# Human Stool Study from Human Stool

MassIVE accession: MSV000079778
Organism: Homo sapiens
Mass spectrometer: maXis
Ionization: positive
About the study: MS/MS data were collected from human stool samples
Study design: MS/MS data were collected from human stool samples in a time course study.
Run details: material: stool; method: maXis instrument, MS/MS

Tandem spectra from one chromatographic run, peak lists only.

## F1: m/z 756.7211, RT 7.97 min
-----
• 145.025/50
• 177.052/310
• 178.053/32
• 219.061/43
• 245.075/79
• 285.107/149
• 369.125/154
• 370.129/42
• 388.094/78
• 391.107/1000
• 392.111/216
• 397.103/180
• 425.083/34
• 426.088/31
• 437.188/50
• 443.090/53
• 461.102/33
• 572.159/45
• 572.664/46
-----

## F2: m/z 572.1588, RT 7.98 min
-----
• 117.034/318
• 145.025/307
• 146.030/264
• 147.040/155
• 147.077/155
• 162.108/185
• 177.052/1000
• 200.976/176
• 232.164/164
• 251.018/164
• 266.149/381
• 267.152/166
• 285.104/333
• 380.216/164
• 388.094/191
• 397.106/226
• 407.072/211
• 408.066/161
• 414.196/482
• 425.246/318
• 443.094/438
• 444.089/213
-----

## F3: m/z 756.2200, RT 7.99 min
-----
• 145.026/36
• 151.038/34
• 177.052/443
• 178.055/40
• 245.077/32
• 285.106/83
• 286.108/47
• 369.126/110
• 370.131/60
• 388.099/165
• 391.108/1000
• 392.113/119
• 397.104/236
• 398.108/43
• 425.081/50
• 437.192/82
• 438.197/41
• 443.092/102
• 461.098/34
• 572.658/59
• 599.153/33
-----

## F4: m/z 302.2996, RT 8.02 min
-----
• 102.088/104
• 106.084/163
• 107.090/49
• 113.060/50
• 121.063/60
• 135.047/51
• 135.120/52
• 163.044/55
• 188.033/51
• 189.167/56
• 197.077/55
• 200.099/66
• 203.177/55
• 213.054/63
• 213.161/82
• 216.151/62
• 240.263/74
• 258.279/116
• 264.268/50
• 284.290/198
• 285.290/67
• 302.300/1000
-----

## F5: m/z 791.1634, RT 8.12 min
-----
• 131.068/261
• 143.045/342
• 144.048/280
• 145.025/233
• 177.052/1000
• 177.080/175
• 177.110/248
• 377.244/167
• 406.019/179
• 407.019/192
• 425.052/293
• 437.186/707
• 438.184/190
• 453.158/218
• 457.081/201
• 458.063/173
• 459.061/436
• 599.089/389
• 600.112/194
• 601.087/231
• 746.198/207
• 791.158/938
-----

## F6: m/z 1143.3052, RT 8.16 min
-----
• 124.087/96
• 140.065/84
• 199.069/80
• 277.153/87
• 369.131/142
• 391.105/161
• 397.125/97
• 411.140/231
• 425.083/219
• 426.083/100
• 437.178/98
• 443.095/214
• 461.106/108
• 775.192/1000
• 776.199/446
• 776.696/79
• 777.197/179
• 778.208/98
• 791.159/100
• 793.203/854
• 794.207/258
• 795.214/100
-----

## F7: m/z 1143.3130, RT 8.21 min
-----
• 168.100/73
• 173.079/108
• 277.064/80
• 285.103/73
• 369.119/71
• 391.102/67
• 397.111/79
• 407.067/142
• 411.137/283
• 425.077/176
• 426.078/70
• 443.088/125
• 444.080/104
• 572.178/64
• 759.207/74
• 769.865/63
• 775.192/1000
• 775.376/66
• 776.198/307
• 777.202/203
• 793.199/532
• 794.201/266
-----

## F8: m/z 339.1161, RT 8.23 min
-----
• 116.002/77
• 117.031/112
• 119.049/171
• 131.045/104
• 137.056/88
• 145.027/500
• 145.064/84
• 146.029/157
• 147.042/1000
• 149.055/157
• 151.075/188
• 158.116/96
• 159.117/107
• 161.058/99
• 177.051/706
• 178.061/141
• 195.074/115
• 219.063/114
• 223.071/356
• 240.074/106
• 255.094/160
• 321.228/83
-----

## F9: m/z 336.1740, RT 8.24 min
-----
• 102.051/139
• 131.047/112
• 137.059/150
• 145.026/267
• 147.042/320
• 158.114/1000
• 177.051/94
• 189.051/125
• 195.073/139
• 198.053/123
• 217.106/179
• 220.090/88
• 223.066/131
• 233.143/97
• 245.135/92
• 255.100/142
• 276.155/390
• 277.164/87
• 286.139/291
• 303.140/153
• 304.151/99
• 318.169/95
-----

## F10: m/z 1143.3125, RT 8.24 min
-----
• 177.050/195
• 369.121/129
• 391.110/107
• 407.072/87
• 407.096/83
• 408.072/95
• 411.131/98
• 425.084/123
• 443.088/188
• 461.106/108
• 481.109/111
• 760.207/97
• 771.226/90
• 772.226/128
• 775.188/1000
• 776.196/541
• 776.286/95
• 777.195/200
• 791.180/118
• 793.206/629
• 794.206/337
• 795.212/89
-----

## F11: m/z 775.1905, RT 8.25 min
-----
• 101.985/191
• 177.048/289
• 219.161/164
• 247.804/173
• 277.064/197
• 279.813/179
• 353.110/173
• 391.109/238
• 393.709/173
• 407.076/422
• 409.173/356
• 425.087/341
• 426.091/177
• 437.192/1000
• 438.188/186
• 439.190/179
• 443.095/832
• 448.110/175
• 461.101/242
• 601.161/186
• 602.121/177
• 775.194/175
-----

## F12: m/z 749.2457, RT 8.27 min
-----
• 117.032/38
• 145.026/284
• 146.031/44
• 149.057/34
• 177.052/1000
• 178.055/139
• 231.061/185
• 257.076/221
• 259.091/109
• 285.107/47
• 363.116/32
• 369.122/87
• 370.122/35
• 381.125/91
• 382.127/36
• 437.185/185
• 438.187/37
-----

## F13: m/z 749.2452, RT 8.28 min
-----
• 145.026/210
• 177.052/1000
• 178.055/93
• 231.061/169
• 232.066/31
• 257.077/123
• 259.091/74
• 285.108/36
• 369.126/53
• 381.125/75
• 437.186/117
• 438.188/41
-----

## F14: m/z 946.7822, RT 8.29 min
-----
• 151.074/199
• 177.051/1000
• 178.056/204
• 197.085/118
• 207.932/131
• 344.670/141
• 353.086/121
• 369.128/205
• 389.103/153
• 391.125/131
• 425.096/135
• 481.659/138
• 503.120/271
• 503.606/120
• 578.156/232
• 578.663/167
• 579.172/160
• 579.251/123
• 629.155/175
• 762.218/141
• 775.196/209
• 909.230/136
-----

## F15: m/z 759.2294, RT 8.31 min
-----
• 145.027/31
• 177.051/135
• 388.096/57
• 391.108/1000
• 392.112/216
• 393.116/49
• 397.105/32
• 425.079/32
• 437.191/35
• 443.098/36
-----

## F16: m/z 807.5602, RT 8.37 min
-----
• 357.272/70
• 415.275/1000
• 416.278/315
• 417.280/54
• 433.285/159
-----

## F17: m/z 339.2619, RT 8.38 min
-----
• 109.099/124
• 117.057/131
• 119.049/200
• 119.083/152
• 131.084/170
• 145.026/380
• 145.102/163
• 147.043/1000
• 177.051/387
• 177.081/156
• 178.056/191
• 195.072/343
• 223.072/244
• 239.169/152
• 243.168/184
• 255.097/147
• 265.186/240
• 267.145/163
• 279.201/212
• 293.213/133
• 321.251/859
• 339.261/544
-----

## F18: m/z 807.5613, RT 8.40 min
-----
• 357.272/79
• 415.275/1000
• 416.278/348
• 417.281/53
• 433.285/147
• 434.290/35
-----

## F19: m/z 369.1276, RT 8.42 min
-----
• 117.032/182
• 136.050/100
• 137.058/75
• 145.027/750
• 146.031/65
• 149.057/118
• 151.072/61
• 161.057/206
• 175.073/42
• 177.052/1000
• 178.055/120
• 219.062/54
• 221.054/53
• 225.087/114
• 253.081/167
• 254.085/34
• 285.107/224
-----

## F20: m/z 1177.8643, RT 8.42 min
-----
• 339.262/67
• 340.265/44
• 357.273/1000
• 358.275/283
• 359.278/36
• 375.284/178
• 376.285/68
• 785.580/118
• 786.581/55
-----

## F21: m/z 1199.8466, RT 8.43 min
-----
• 413.258/34
• 415.275/1000
• 416.279/288
• 417.282/76
• 433.285/125
• 807.558/146
• 808.562/74
-----

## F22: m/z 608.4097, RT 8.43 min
-----
• 135.115/110
• 149.127/99
• 177.052/138
• 189.161/105
• 201.166/99
• 275.201/91
• 285.112/109
• 321.254/90
• 339.261/113
• 357.271/1000
• 358.276/199
• 359.274/117
• 395.219/112
• 412.278/90
• 429.215/107
• 431.237/338
• 432.239/161
• 437.182/185
• 447.224/196
• 449.246/518
• 450.247/166
• 467.264/132
-----

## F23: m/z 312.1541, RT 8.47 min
-----
• 103.054/61
• 107.050/38
• 115.054/66
• 121.060/31
• 129.066/31
• 131.047/178
• 132.052/33
• 135.040/35
• 138.089/96
• 141.068/650
• 142.071/47
• 161.057/88
• 161.128/36
• 169.062/1000
• 170.064/108
• 197.057/269
• 198.062/41
• 199.073/213
• 227.066/334
• 228.071/108
• 312.150/36
-----

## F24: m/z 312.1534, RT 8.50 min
-----
• 103.053/186
• 112.075/47
• 115.053/115
• 131.047/323
• 135.044/44
• 138.089/81
• 141.068/993
• 142.071/206
• 151.100/58
• 159.041/51
• 161.058/122
• 164.107/49
• 169.062/1000
• 170.065/149
• 173.129/39
• 187.071/46
• 197.057/309
• 198.060/62
• 199.071/272
• 200.072/62
• 227.065/547
• 228.066/65
-----

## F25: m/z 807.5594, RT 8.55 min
-----
• 124.076/36
• 358.284/34
• 391.111/94
• 391.791/33
• 392.111/55
• 410.900/31
• 413.260/92
• 415.277/1000
• 416.277/219
• 417.278/62
• 424.220/31
• 425.214/37
• 433.284/83
• 433.358/36
• 434.290/37
• 437.186/670
• 438.190/170
• 439.189/111
• 576.184/32
-----

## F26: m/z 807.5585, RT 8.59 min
-----
• 168.117/58
• 173.124/50
• 177.111/49
• 257.147/57
• 292.200/59
• 338.136/55
• 345.050/52
• 391.105/273
• 392.110/97
• 393.124/59
• 413.274/92
• 414.895/54
• 415.275/675
• 416.275/180
• 417.157/67
• 417.275/57
• 422.149/55
• 433.279/106
• 437.085/50
• 437.186/1000
• 438.187/251
• 439.192/104
-----

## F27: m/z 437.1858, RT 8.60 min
-----
• 113.001/70
• 117.027/77
• 119.085/70
• 133.106/98
• 145.025/91
• 147.004/77
• 149.057/109
• 151.103/71
• 166.052/79
• 175.046/70
• 177.052/93
• 182.992/72
• 197.027/70
• 213.138/73
• 229.136/71
• 268.257/113
• 297.244/77
• 299.254/125
• 303.110/129
• 334.712/72
• 419.205/97
• 437.185/1000
-----

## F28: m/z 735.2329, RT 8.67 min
-----
• 102.063/139
• 124.076/129
• 145.026/397
• 146.090/132
• 177.051/1000
• 178.055/162
• 203.031/260
• 219.057/345
• 231.063/138
• 259.089/148
• 276.156/145
• 285.109/263
• 320.261/153
• 343.208/131
• 353.097/397
• 354.097/247
• 384.691/136
• 437.183/469
• 438.181/166
• 463.118/155
• 488.160/132
• 733.399/152
-----

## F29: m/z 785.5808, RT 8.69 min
-----
• 144.079/91
• 170.833/81
• 177.050/117
• 203.178/114
• 207.137/112
• 209.156/99
• 215.172/145
• 280.160/85
• 315.221/97
• 339.261/139
• 340.266/116
• 350.202/105
• 357.274/1000
• 357.321/84
• 358.279/308
• 372.400/89
• 375.280/98
• 391.102/112
• 415.270/271
• 416.277/114
• 437.183/154
• 449.248/88
-----

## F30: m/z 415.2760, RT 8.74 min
-----
• 95.085/41
• 103.061/57
• 107.085/186
• 117.070/84
• 119.085/1000
• 120.087/153
• 129.002/49
• 133.066/87
• 135.079/238
• 145.052/44
• 147.113/57
• 170.101/62
• 203.019/47
• 221.144/59
• 225.024/53
• 295.187/51
• 337.195/48
• 342.181/45
• 355.210/54
• 357.270/44
• 372.186/80
• 415.276/250
-----

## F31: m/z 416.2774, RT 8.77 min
-----
• 107.085/56
• 119.062/53
• 119.085/1000
• 120.087/81
• 133.066/58
• 135.080/188
• 136.082/76
• 143.088/48
• 145.101/51
• 151.072/65
• 157.098/65
• 177.054/45
• 239.087/54
• 256.211/56
• 264.082/49
• 314.209/66
• 357.264/74
• 373.211/68
• 374.221/52
• 397.304/79
• 398.308/69
• 416.279/64
-----

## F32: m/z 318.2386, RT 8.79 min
-----
• 78.105/113
• 83.880/97
• 95.108/118
• 107.049/315
• 109.100/186
• 115.055/101
• 119.082/103
• 133.102/139
• 135.041/283
• 145.030/90
• 145.099/90
• 147.117/137
• 149.094/110
• 163.146/139
• 171.960/92
• 183.090/90
• 199.038/120
• 231.105/103
• 271.211/110
• 275.082/92
• 300.195/97
• 318.238/1000
-----

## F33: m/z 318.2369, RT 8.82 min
-----
• 93.068/135
• 96.085/83
• 107.049/388
• 108.048/158
• 119.086/80
• 121.065/90
• 133.060/106
• 135.044/264
• 135.115/85
• 141.176/85
• 147.113/80
• 149.126/83
• 151.111/81
• 154.084/78
• 161.131/123
• 165.090/78
• 175.149/125
• 216.185/78
• 235.236/78
• 255.788/106
• 300.240/78
• 318.237/1000
-----

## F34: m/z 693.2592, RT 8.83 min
-----
• 117.036/139
• 135.044/129
• 145.025/236
• 149.061/158
• 151.111/216
• 177.052/1000
• 178.052/264
• 187.077/180
• 199.083/119
• 219.056/155
• 231.063/149
• 245.078/196
• 257.072/435
• 259.088/233
• 327.202/116
• 364.111/132
• 369.121/158
• 370.121/156
• 437.189/274
• 438.188/125
• 443.087/133
• 553.526/116
-----

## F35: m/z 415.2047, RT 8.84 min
-----
• 95.086/40
• 103.050/67
• 105.069/112
• 107.085/151
• 117.070/46
• 119.085/1000
• 120.089/123
• 133.063/61
• 133.099/41
• 135.079/159
• 141.124/37
• 147.115/68
• 156.087/36
• 160.116/40
• 191.104/37
• 191.833/36
• 210.004/38
• 216.135/45
• 237.225/48
• 295.189/41
• 372.193/37
• 397.293/40
-----

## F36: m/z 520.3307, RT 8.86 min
-----
• 104.105/222
• 145.027/116
• 149.058/195
• 151.145/116
• 157.098/139
• 159.108/120
• 161.095/139
• 163.011/181
• 166.062/180
• 177.058/120
• 177.122/121
• 179.008/121
• 184.070/1000
• 273.078/127
• 289.042/116
• 332.795/113
• 335.149/134
• 342.905/118
• 413.087/121
• 483.110/121
• 502.327/238
• 520.335/329
-----

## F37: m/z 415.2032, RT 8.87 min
-----
• 91.055/35
• 95.082/35
• 105.066/70
• 107.085/251
• 119.085/1000
• 120.087/169
• 133.038/34
• 133.065/79
• 135.079/320
• 145.098/37
• 169.130/34
• 173.007/34
• 173.121/34
• 181.153/34
• 198.038/34
• 237.220/49
• 258.053/37
• 331.206/52
• 337.157/37
• 374.191/42
• 397.298/38
• 413.261/46
-----

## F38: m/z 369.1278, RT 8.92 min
-----
• 117.033/110
• 136.050/83
• 137.058/87
• 145.026/631
• 146.030/65
• 149.057/117
• 151.074/126
• 157.067/30
• 161.059/177
• 162.062/44
• 175.071/49
• 177.052/1000
• 178.056/66
• 193.063/50
• 219.057/45
• 221.056/48
• 225.086/102
• 238.061/35
• 253.083/190
• 254.087/53
• 285.107/150
-----

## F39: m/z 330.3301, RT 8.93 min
-----
• 103.058/96
• 106.072/103
• 131.044/98
• 133.970/98
• 136.926/106
• 149.022/137
• 157.102/94
• 158.095/99
• 163.034/101
• 176.121/120
• 211.112/116
• 215.100/170
• 215.178/118
• 227.143/111
• 239.167/105
• 249.228/110
• 275.112/98
• 281.152/108
• 284.307/105
• 312.317/649
• 313.330/99
• 330.330/1000
-----

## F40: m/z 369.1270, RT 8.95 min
-----
• 117.033/163
• 118.037/35
• 134.034/36
• 136.050/59
• 137.058/89
• 145.027/701
• 146.032/93
• 149.059/134
• 151.071/83
• 161.059/333
• 177.052/1000
• 178.056/150
• 193.062/35
• 203.068/39
• 217.083/42
• 219.062/52
• 221.058/62
• 225.086/78
• 253.082/247
• 285.107/220
• 286.117/50
• 287.122/36
-----

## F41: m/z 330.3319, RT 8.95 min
-----
• 104.919/157
• 106.084/134
• 109.101/164
• 131.046/159
• 136.931/183
• 157.066/231
• 161.056/205
• 163.080/136
• 174.043/151
• 176.008/136
• 176.995/155
• 195.024/136
• 198.075/151
• 215.101/235
• 229.103/144
• 243.097/134
• 272.996/138
• 285.187/203
• 287.160/147
• 288.164/162
• 312.313/144
• 330.329/1000
-----

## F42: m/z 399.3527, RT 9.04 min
-----
• 91.053/140
• 121.102/125
• 129.052/169
• 139.995/146
• 147.118/140
• 169.167/144
• 175.144/134
• 187.021/148
• 190.992/136
• 192.070/156
• 199.137/125
• 216.989/140
• 218.130/136
• 224.151/130
• 283.229/187
• 295.192/128
• 296.289/1000
• 297.287/183
• 331.221/165
• 337.282/156
• 359.115/144
• 379.315/138
-----

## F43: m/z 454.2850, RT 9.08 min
-----
• 103.050/125
• 112.999/166
• 113.022/100
• 123.117/127
• 150.064/104
• 152.112/142
• 165.095/169
• 173.140/112
• 194.085/169
• 237.146/104
• 282.275/190
• 299.954/151
• 303.002/103
• 313.268/1000
• 314.272/165
• 326.139/110
• 335.186/101
• 337.928/113
• 341.237/165
• 341.305/151
• 374.433/110
• 393.316/104
-----

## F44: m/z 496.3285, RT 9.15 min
-----
• 104.108/109
• 123.073/68
• 125.000/108
• 157.097/70
• 159.114/73
• 164.112/60
• 184.070/1000
• 185.076/93
• 189.126/89
• 203.112/73
• 218.121/71
• 250.123/61
• 258.109/82
• 267.117/65
• 282.938/67
• 301.219/62
• 330.873/64
• 331.210/69
• 355.107/61
• 359.059/62
• 478.310/67
• 496.333/225
-----

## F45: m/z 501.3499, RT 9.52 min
-----
• 110.067/104
• 111.116/122
• 124.079/104
• 136.920/113
• 138.025/122
• 141.099/127
• 145.103/104
• 252.143/108
• 254.969/117
• 257.247/124
• 276.004/110
• 279.154/104
• 328.168/110
• 336.980/161
• 340.129/104
• 350.404/133
• 351.085/126
• 393.995/106
• 418.179/106
• 434.140/112
• 499.373/368
• 501.352/1000
-----

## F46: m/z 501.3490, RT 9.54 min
-----
• 109.107/112
• 138.036/115
• 155.011/103
• 162.102/100
• 167.087/107
• 173.091/107
• 175.131/110
• 223.034/100
• 228.872/105
• 232.207/103
• 268.907/113
• 324.903/108
• 326.104/117
• 330.057/138
• 335.132/108
• 339.187/110
• 357.242/127
• 365.195/132
• 463.218/110
• 473.248/107
• 499.372/357
• 501.347/1000
-----

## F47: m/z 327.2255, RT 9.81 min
-----
• 121.101/66
• 123.118/83
• 127.075/72
• 128.962/71
• 130.997/67
• 139.022/121
• 144.885/66
• 145.065/66
• 152.878/83
• 159.118/91
• 169.121/72
• 185.016/68
• 195.035/83
• 201.033/69
• 209.101/122
• 237.084/83
• 247.040/73
• 252.039/96
• 279.207/67
• 310.309/72
• 325.210/83
• 327.225/1000
-----

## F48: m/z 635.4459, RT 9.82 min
-----
• 124.079/152
• 168.070/123
• 190.112/145
• 208.094/141
• 313.821/130
• 317.210/319
• 319.190/258
• 329.235/161
• 335.206/210
• 337.201/1000
• 337.247/129
• 337.256/187
• 338.203/317
• 339.190/281
• 351.178/266
• 353.177/176
• 355.211/824
• 356.218/342
• 373.230/139
• 386.211/138
• 531.357/123
• 556.116/155
-----

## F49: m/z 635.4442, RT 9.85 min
-----
• 133.085/134
• 317.196/413
• 318.207/153
• 319.187/245
• 321.242/139
• 331.175/192
• 335.127/234
• 335.168/179
• 337.201/650
• 338.206/181
• 339.186/1000
• 341.207/149
• 342.213/189
• 343.222/209
• 352.186/172
• 353.194/167
• 355.212/707
• 356.210/245
• 357.153/133
• 370.195/206
• 516.277/131
• 521.370/159
-----

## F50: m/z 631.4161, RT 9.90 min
-----
• 118.969/114
• 177.939/106
• 311.173/110
• 317.203/682
• 318.206/146
• 321.229/130
• 327.228/175
• 331.218/128
• 335.121/1000
• 335.257/150
• 336.130/346
• 337.198/272
• 339.187/235
• 341.123/119
• 343.221/196
• 351.170/308
• 353.188/155
• 355.210/211
• 356.214/125
• 367.160/142
• 369.191/194
• 586.361/120
-----

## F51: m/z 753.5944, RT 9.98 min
-----
• 135.116/84
• 149.131/135
• 151.109/49
• 163.146/94
• 169.120/47
• 177.161/77
• 181.120/67
• 191.176/50
• 195.135/166
• 205.156/46
• 209.153/86
• 217.191/55
• 223.167/63
• 245.222/55
• 249.181/120
• 263.198/94
• 277.212/72
• 323.270/116
• 341.279/194
• 342.283/71
• 359.291/1000
• 360.294/292
-----

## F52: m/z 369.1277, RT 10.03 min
-----
• 95.912/66
• 109.101/73
• 117.032/179
• 119.047/70
• 136.053/97
• 137.058/104
• 145.027/730
• 146.036/103
• 149.058/111
• 151.036/74
• 151.074/82
• 161.058/242
• 177.053/1000
• 178.055/94
• 221.055/65
• 225.090/64
• 239.126/108
• 253.084/264
• 254.090/101
• 275.148/173
• 285.109/141
• 327.227/94
-----

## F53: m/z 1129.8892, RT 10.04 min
-----
• 95.084/35
• 121.102/37
• 135.117/55
• 149.130/129
• 151.148/56
• 155.067/41
• 163.146/72
• 165.161/51
• 177.159/37
• 195.134/67
• 223.166/64
• 235.165/45
• 249.179/35
• 263.195/45
• 323.268/121
• 341.281/155
• 342.284/61
• 357.274/36
• 359.291/1000
• 360.294/281
• 361.301/49
• 735.598/39
-----

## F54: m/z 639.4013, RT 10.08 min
-----
• 145.007/53
• 163.146/49
• 177.115/47
• 187.109/47
• 233.108/44
• 274.254/48
• 301.145/46
• 319.217/76
• 323.354/47
• 327.228/103
• 341.201/124
• 342.207/51
• 343.183/49
• 343.225/67
• 355.145/44
• 357.243/48
• 359.213/66
• 363.209/50
• 365.132/57
• 498.382/49
• 627.899/49
• 639.398/1000
-----

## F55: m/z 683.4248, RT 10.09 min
-----
• 107.084/102
• 135.117/107
• 146.095/80
• 149.129/146
• 166.089/132
• 175.147/86
• 179.140/80
• 210.115/80
• 305.250/96
• 311.249/108
• 315.200/86
• 316.175/95
• 319.220/133
• 341.202/117
• 373.132/85
• 391.110/144
• 405.185/88
• 433.265/89
• 435.179/80
• 451.265/134
• 486.218/86
• 683.425/1000
-----

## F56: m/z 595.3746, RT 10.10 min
-----
• 124.079/41
• 166.088/85
• 169.066/48
• 193.111/47
• 199.076/41
• 217.207/41
• 241.007/40
• 243.117/44
• 297.242/53
• 299.089/40
• 301.138/546
• 302.146/122
• 317.109/52
• 317.204/399
• 318.205/142
• 319.220/1000
• 319.289/47
• 320.225/216
• 416.252/45
• 461.206/41
• 534.202/61
• 595.375/852
-----

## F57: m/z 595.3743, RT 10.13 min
-----
• 100.088/39
• 119.084/39
• 124.077/41
• 149.020/47
• 166.085/52
• 196.106/39
• 243.113/40
• 279.226/38
• 293.194/57
• 301.138/521
• 302.140/57
• 303.141/46
• 317.205/331
• 318.208/110
• 319.221/851
• 320.224/156
• 321.241/39
• 327.322/44
• 353.197/45
• 371.199/61
• 501.234/38
• 595.374/1000
-----

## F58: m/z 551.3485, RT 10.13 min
-----
• 95.091/47
• 113.975/47
• 120.957/47
• 141.969/45
• 142.080/45
• 171.005/49
• 179.105/46
• 184.018/47
• 210.115/49
• 227.166/46
• 261.849/52
• 277.215/72
• 279.180/54
• 319.118/50
• 319.169/51
• 327.225/52
• 348.068/51
• 376.094/49
• 413.196/52
• 465.245/64
• 534.509/48
• 551.348/1000
-----

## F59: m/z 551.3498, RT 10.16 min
-----
• 133.063/55
• 149.017/55
• 156.077/74
• 177.059/54
• 186.086/68
• 188.004/51
• 233.931/58
• 269.113/52
• 284.291/53
• 304.080/51
• 325.200/52
• 346.164/53
• 376.309/64
• 390.181/50
• 391.203/52
• 422.061/58
• 509.247/134
• 510.265/73
• 525.277/53
• 535.262/76
• 549.353/73
• 551.348/1000
-----

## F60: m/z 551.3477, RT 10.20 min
-----
• 105.074/72
• 111.043/93
• 111.116/80
• 141.087/96
• 156.074/114
• 249.185/97
• 273.099/76
• 301.127/79
• 321.102/77
• 323.254/81
• 324.250/93
• 413.207/104
• 413.259/73
• 453.254/108
• 466.261/73
• 475.274/106
• 481.262/96
• 509.247/114
• 525.315/152
• 535.263/107
• 549.373/90
• 551.350/1000
-----

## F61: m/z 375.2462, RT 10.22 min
-----
• 105.070/254
• 107.086/261
• 119.084/234
• 121.101/461
• 123.115/207
• 133.102/382
• 135.115/623
• 147.116/364
• 149.132/288
• 159.117/214
• 161.099/281
• 161.127/209
• 173.134/209
• 175.138/371
• 187.146/234
• 195.136/193
• 207.134/259
• 232.174/252
• 261.183/202
• 335.186/312
• 357.277/584
• 375.246/1000
-----

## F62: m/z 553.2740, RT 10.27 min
-----
• 97.995/57
• 121.106/75
• 133.085/62
• 141.002/64
• 150.087/61
• 170.003/65
• 201.160/72
• 326.040/60
• 357.222/88
• 413.208/61
• 415.244/77
• 435.164/58
• 453.249/72
• 465.221/61
• 466.240/114
• 509.240/108
• 510.252/83
• 513.275/63
• 525.286/134
• 526.299/64
• 551.351/465
• 553.274/1000
-----

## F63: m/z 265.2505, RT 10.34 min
-----
• 91.055/228
• 93.071/397
• 95.086/527
• 96.093/163
• 97.066/212
• 97.101/136
• 105.071/143
• 107.085/1000
• 108.089/136
• 109.102/468
• 111.081/220
• 121.101/592
• 123.116/297
• 135.116/722
• 137.129/217
• 149.130/586
• 151.147/147
• 163.146/260
• 177.163/292
• 191.177/175
• 247.240/518
• 265.249/500
-----
